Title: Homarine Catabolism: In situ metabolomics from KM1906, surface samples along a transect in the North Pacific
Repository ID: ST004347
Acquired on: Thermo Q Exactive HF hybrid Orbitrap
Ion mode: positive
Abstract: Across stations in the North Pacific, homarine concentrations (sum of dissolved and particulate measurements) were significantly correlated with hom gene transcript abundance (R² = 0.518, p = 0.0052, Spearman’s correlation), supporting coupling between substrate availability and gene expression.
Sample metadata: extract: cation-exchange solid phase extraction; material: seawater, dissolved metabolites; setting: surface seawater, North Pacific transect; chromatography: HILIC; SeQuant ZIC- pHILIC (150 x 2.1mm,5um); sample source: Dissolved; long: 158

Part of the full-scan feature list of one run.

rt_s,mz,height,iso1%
423,104.037,1.5e4,-
424,116.052,8.0e4,-
424,233.090,5.9e4,-
424,216.095,4.7e4,-
424,113.071,2.5e4,-
424,148.039,2.5e4,-
424,128.071,1.7e4,-
424,196.081,1.5e4,-
425,430.025,1.6e4,-
426,89.060,1.9e4,-
426,371.327,1.8e4,-
427,119.053,5.6e4,-
427,189.066,3.5e4,-
427,77.039,3.3e4,-
427,75.094,3.1e4,-
427,234.134,2.1e4,-
427,101.080,1.6e4,-
428,124.040,2.3e4,-
428,340.349,2.3e4,-
428,304.248,2.3e4,-
428,109.077,2.2e4,-
428,339.088,1.9e4,-
428,456.884,1.9e4,-
428,239.128,1.8e4,-
428,115.051,1.7e4,-
428,388.212,1.6e4,-
428,273.254,1.6e4,-
428,139.075,1.5e4,-
429,355.369,3.7e4,-
429,157.097,2.9e4,-
429,153.091,2.2e4,-
429,210.029,1.6e4,-
429,97.065,1.5e4,-
430,251.223,2.4e4,-
430,469.939,1.8e4,-
430,425.267,1.8e4,-
430,126.128,1.7e4,-
430,152.071,3.0e4,-
430,131.163,2.8e4,-
430,445.165,2.4e4,-
430,330.264,2.4e4,-
430,129.103,2.3e4,-
430,208.118,2.1e4,-
430,189.124,1.9e4,-
430,80.949,1.9e4,-
430,78.956,1.8e4,-
430,128.071,1.7e4,-
430,188.028,1.6e4,-
431,234.186,4.1e4,-
431,117.139,2.9e4,-
431,146.081,2.2e4,-
431,155.107,1.9e4,-
431,230.065,1.8e4,-
432,401.887,2.5e4,-
432,155.118,2.2e4,-
432,165.139,2.2e4,-
432,160.023,2.0e4,-
432,218.212,2.0e4,-
432,142.086,2.0e4,-
433,178.123,2.2e4,-
433,200.968,2.1e4,-
433,166.975,1.7e4,-
434,136.022,7.1e4,-
434,193.002,3.5e4,-
434,117.103,2.4e4,-
435,180.380,4.4e4,-
435,193.095,4.0e4,-
435,91.051,3.4e4,-
436,181.646,4.5e4,-
436,60.058,4.4e4,-
436,357.099,3.3e4,-
436,183.161,3.2e4,-
436,230.917,3.2e4,-
436,98.090,2.4e4,-
436,151.112,2.3e4,-
436,199.054,2.1e4,-
437,416.847,3.1e4,-
437,239.065,3.1e4,-
437,128.107,2.6e4,-
438,150.965,3.2e4,-
438,93.045,2.9e4,-
438,159.031,2.7e4,-
438,208.181,2.5e4,-
439,206.140,4.3e4,-
439,187.126,4.2e4,-
439,318.028,2.6e4,-
439,343.154,2.4e4,-
439,179.064,2.4e4,-
439,378.863,1.9e4,-
440,226.180,6.4e4,-
440,354.099,3.6e4,-
440,189.124,2.6e4,-
440,214.984,2.4e4,-
440,329.280,5.0e4,-
440,234.918,4.0e4,-
440,87.056,3.8e4,-
440,178.986,3.5e4,-
440,108.927,3.0e4,-
440,104.969,2.7e4,-
440,174.113,2.5e4,-
441,97.077,8.5e4,-
441,165.988,8.4e4,-
441,382.130,3.3e4,-
441,169.122,3.0e4,-
441,158.081,2.9e4,-
441,213.094,2.5e4,-
441,98.061,2.2e4,-
442,106.053,3.2e4,-
442,340.349,2.9e4,-
442,106.948,2.2e4,-
443,136.994,4.7e4,-
443,82.053,4.2e4,-
443,157.170,2.1e4,-
443,338.870,1.9e4,-
443,136.062,1.7e4,-
444,100.937,7.1e4,-
444,163.001,3.3e4,-
444,180.885,2.7e4,-
444,188.128,2.4e4,-
444,520.355,2.3e4,-
444,87.064,1.8e4,-
445,86.097,4.4e4,-
445,227.287,3.8e4,-
445,90.917,2.9e4,-
445,288.290,2.5e4,-
445,469.939,2.5e4,-
445,200.968,2.3e4,-
446,354.051,6.6e4,-
446,125.083,3.1e4,-
446,140.143,3.0e4,-
447,141.066,6.7e4,-
447,244.191,5.5e4,-
447,115.948,5.2e4,-
447,84.058,3.4e4,-
447,158.137,2.8e4,-
447,62.073,2.3e4,-
447,131.163,2.0e4,-
448,139.988,5.4e4,-
448,175.072,3.6e4,-
448,101.060,2.1e4,-
449,182.154,2.8e4,-
449,183.150,1.8e4,-
449,129.102,1.6e4,-
450,133.134,4.8e4,-
450,227.290,3.2e4,-
450,176.139,2.7e4,-
450,230.175,2.3e4,-
450,332.186,2.3e4,-
450,140.046,4.5e4,-
450,126.066,3.1e4,-
450,198.185,2.6e4,-
451,119.084,6.2e4,-
451,126.105,4.8e4,-
451,147.081,2.2e4,-
451,82.066,2.1e4,-
451,143.107,1.8e4,-
452,313.997,5.5e4,-
452,240.952,2.5e4,-
452,145.986,2.0e4,-
452,170.118,1.7e4,-
452,164.982,1.6e4,-
453,430.058,3.0e4,-
453,133.072,2.8e4,-
454,107.061,2.8e4,-
454,185.154,1.7e4,-
455,100.051,2.6e4,-
455,144.081,2.0e4,-
455,106.066,1.9e4,-
455,261.144,1.8e4,-
455,98.061,1.8e4,-
455,101.080,1.6e4,-
456,259.997,7.2e4,-
456,84.058,3.0e4,-
456,445.166,2.6e4,-
456,357.099,2.5e4,-
456,174.113,2.5e4,-
456,197.067,2.4e4,-
456,116.053,2.4e4,-
456,97.065,2.4e4,-
456,165.139,2.0e4,-
456,122.072,1.8e4,-
456,334.311,1.8e4,-
456,126.075,1.7e4,-
456,114.105,1.5e4,-
457,155.054,4.6e4,-
457,73.085,2.8e4,-
457,155.154,2.1e4,-
457,177.063,2.1e4,-
457,160.023,2.0e4,-
457,170.129,1.8e4,-
457,284.295,1.6e4,-
457,84.081,1.6e4,-
457,212.165,1.5e4,-
457,194.998,1.5e4,-
457,208.170,1.5e4,-
458,314.147,2.6e4,-
458,185.092,1.9e4,-
458,71.069,1.6e4,-
459,158.081,2.7e4,-
459,99.092,2.3e4,-
459,113.060,2.2e4,-
459,198.128,1.8e4,-
459,111.081,1.8e4,-
459,182.048,1.7e4,-
460,190.050,8.1e4,-
460,157.097,3.1e4,-
460,708.512,2.1e4,-
460,155.118,2.0e4,-
460,154.086,1.8e4,-
460,230.065,1.7e4,-
461,225.135,2.0e4,-
462,204.123,1.7e4,-
462,127.075,1.6e4,-
463,125.108,5.0e4,-
463,262.144,2.2e4,-
463,313.176,2.2e4,-
463,170.154,1.5e4,-
464,355.935,1.5e4,-
464,142.080,6.0e4,-
464,191.139,3.0e4,-
464,142.061,1.7e4,-
464,185.117,1.6e4,-
465,111.044,5.8e4,-
465,141.034,4.1e4,-
465,395.920,1.6e4,-
465,126.092,1.5e4,-
466,234.134,2.1e4,-
466,295.058,2.0e4,-
466,113.035,1.9e4,-
467,135.056,3.6e4,-
467,128.144,2.0e4,-
467,137.130,1.7e4,-
467,145.097,1.6e4,-
467,184.038,1.5e4,-
468,244.264,1.7e4,-
468,133.105,1.5e4,-
469,146.081,8.5e4,-
469,188.128,1.6e4,-
469,113.046,1.6e4,-
469,304.176,1.6e4,-
470,432.239,1.8e4,-
471,93.138,4.6e4,-
471,160.097,2.1e4,-
471,132.066,1.8e4,-
471,183.150,1.5e4,-
472,114.055,2.3e4,-
472,186.149,1.7e4,-
472,129.103,1.7e4,-
472,98.061,1.5e4,-
472,352.909,1.4e4,-
473,138.137,5.0e4,-
474,112.040,3.6e4,-
474,222.950,1.8e4,-
474,105.034,1.7e4,-
474,284.295,1.6e4,-
475,115.047,4.8e4,-
475,356.280,1.5e4,-
476,127.050,7.0e4,-
476,128.071,5.6e4,-
476,109.040,2.0e4,-
476,114.067,1.5e4,-
477,456.883,1.6e4,-
478,425.267,1.5e4,-
479,139.058,2.1e4,-
480,230.098,2.2e4,-
480,252.080,2.1e4,-
482,216.067,2.9e4,-
483,432.239,1.8e4,-
483,186.149,1.6e4,-
483,366.373,1.5e4,-
485,188.027,2.6e4,-
485,230.065,1.9e4,-
485,319.055,1.8e4,-
485,98.090,1.5e4,-
486,430.025,1.9e4,-
486,284.295,1.9e4,-
486,278.203,1.8e4,-
486,262.144,1.8e4,-
486,356.280,1.6e4,-
486,226.211,1.6e4,-
486,126.092,1.6e4,-
486,105.069,1.5e4,-
487,89.060,2.0e4,-
487,131.045,1.7e4,-
487,198.128,1.7e4,-
487,144.077,1.6e4,-
487,213.094,1.6e4,-
487,152.128,1.6e4,-
488,125.096,1.7e4,-
488,141.984,1.7e4,-
488,153.128,1.7e4,-
489,107.061,3.7e4,-
489,144.081,3.5e4,-
489,112.087,2.8e4,-
489,159.077,1.8e4,-
489,343.154,1.7e4,-
489,98.061,1.7e4,-
490,96.056,5.8e4,-
490,120.056,4.9e4,-
490,85.052,4.2e4,-
490,123.056,3.5e4,-
490,106.066,2.6e4,-
490,168.066,2.1e4,-
490,157.170,1.9e4,-
490,120.081,1.9e4,-
490,122.060,1.9e4,-
490,97.051,1.8e4,-
490,153.077,1.6e4,-
490,227.201,1.6e4,-
490,357.880,1.5e4,-
491,84.081,1.9e4,-
491,115.087,1.9e4,-
491,475.894,1.8e4,-
491,244.264,1.7e4,-
491,150.128,1.6e4,-
491,144.102,1.6e4,-
491,396.395,1.5e4,-
492,170.154,2.3e4,-
492,113.046,2.3e4,-
492,154.086,1.8e4,-
492,342.108,1.8e4,-
492,234.134,1.6e4,-
492,123.067,1.6e4,-
493,96.045,5.9e4,-
493,69.045,4.1e4,-
493,338.870,2.5e4,-
493,143.082,1.9e4,-
494,186.197,2.7e4,-
494,198.185,2.7e4,-
494,148.039,2.5e4,-
494,109.076,2.1e4,-
494,140.082,1.9e4,-
494,280.900,1.7e4,-
494,397.916,1.7e4,-
494,473.898,1.7e4,-
494,227.284,1.5e4,-
494,222.113,3.9e4,-
494,382.131,3.8e4,-
494,166.975,2.2e4,-
494,708.513,1.8e4,-
494,268.155,1.5e4,-
495,145.097,1.5e4,-
495,252.145,1.5e4,-
496,136.062,2.2e4,-
496,680.481,1.8e4,-
496,129.077,1.5e4,-
497,166.050,3.6e4,-
497,175.108,2.6e4,-
497,191.053,1.7e4,-
497,182.027,1.6e4,-
498,168.158,2.1e4,-
498,98.091,1.9e4,-
499,335.986,3.6e4,-
499,129.102,2.0e4,-
499,170.118,1.7e4,-
499,222.950,1.7e4,-
499,149.971,1.6e4,-
499,140.871,1.5e4,-
500,142.080,2.5e4,-
500,130.123,1.7e4,-
501,185.092,3.0e4,-
501,261.144,2.0e4,-
501,188.032,1.8e4,-
502,337.983,4.1e4,-
502,243.055,1.8e4,-
503,258.118,3.5e4,-
503,176.039,2.0e4,-
503,439.892,1.9e4,-
503,342.108,1.7e4,-
504,165.924,2.9e4,-
504,141.091,1.7e4,-
505,185.067,5.6e4,-
505,162.113,4.2e4,-
505,138.028,3.1e4,-
505,167.922,2.7e4,-
505,556.843,2.0e4,-
505,183.102,1.7e4,-
505,145.986,1.7e4,-
505,432.239,1.6e4,-
505,113.033,1.6e4,-
505,422.845,1.5e4,-
505,313.177,1.5e4,-
506,154.057,5.5e4,-
506,138.066,2.3e4,-
506,276.128,2.0e4,-
506,105.070,1.7e4,-
507,218.063,4.0e4,-
507,155.118,2.0e4,-
507,147.973,2.0e4,-
507,128.144,1.8e4,-
507,225.087,1.6e4,-
507,230.175,1.5e4,-
508,162.985,2.5e4,-
508,164.092,2.0e4,-
508,71.050,1.8e4,-
508,156.038,1.5e4,-
508,88.022,1.5e4,-
509,171.077,3.5e4,-
509,114.055,3.5e4,-
509,144.063,3.1e4,-
